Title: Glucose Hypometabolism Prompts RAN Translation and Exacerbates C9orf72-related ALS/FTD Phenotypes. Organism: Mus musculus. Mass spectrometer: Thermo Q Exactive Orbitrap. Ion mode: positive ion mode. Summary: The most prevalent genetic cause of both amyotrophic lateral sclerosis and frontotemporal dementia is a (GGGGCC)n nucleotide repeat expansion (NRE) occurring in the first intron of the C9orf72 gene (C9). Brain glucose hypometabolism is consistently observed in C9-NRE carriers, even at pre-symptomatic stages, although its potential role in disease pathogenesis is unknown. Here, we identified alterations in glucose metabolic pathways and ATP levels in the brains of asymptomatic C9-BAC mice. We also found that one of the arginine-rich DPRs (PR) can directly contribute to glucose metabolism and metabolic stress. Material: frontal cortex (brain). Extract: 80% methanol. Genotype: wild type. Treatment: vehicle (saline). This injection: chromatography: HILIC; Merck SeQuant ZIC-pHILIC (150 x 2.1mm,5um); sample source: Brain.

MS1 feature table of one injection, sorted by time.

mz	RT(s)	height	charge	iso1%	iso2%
248.169	662	7.1e4	-	-	-
138.054	662	7.0e4	-	-	-
238.091	662	6.6e4	-	-	-
262.149	662	5.7e4	-	-	-
217.106	662	5.1e4	-	-	-
168.065	662	3.2e4	-	-	-
112.039	662	2.6e4	-	-	-
637.154	663	4.6e5	1	24	-
313.113	663	8.3e4	-	-	-
247.128	663	7.6e4	-	-	-
158.080	663	6.0e4	-	-	-
146.165	663	5.6e4	-	-	-
320.090	663	5.4e4	-	-	-
84.080	663	3.5e4	-	-	-
175.071	664	1.7e5	-	-	-
246.115	664	1.1e5	-	-	-
117.102	664	8.5e4	-	-	-
186.123	664	7.2e4	-	-	-
148.078	666	3.9e5	-	-	-
359.146	666	3.0e5	-	-	-
76.075	666	2.8e5	-	-	-
214.098	666	1.0e5	-	-	-
249.107	667	1.8e5	-	-	-
345.104	667	1.5e5	-	-	-
191.102	667	1.0e5	-	-	-
130.045	668	5.1e5	-	-	-
148.030	668	2.5e5	-	-	-
85.028	668	2.0e5	-	-	-
148.021	668	2.0e5	-	-	-
206.151	668	1.8e5	-	-	-
148.091	668	1.5e5	-	-	-
384.148	668	1.2e5	-	-	-
130.039	668	1.0e5	-	-	-
114.127	668	1.0e5	-	-	-
74.096	669	3.7e5	-	-	-
282.117	669	1.9e5	-	-	-
226.037	669	1.6e5	-	-	-
166.085	670	1.2e5	-	-	-
127.061	670	8.0e4	-	-	-
103.062	670	7.5e4	-	-	-
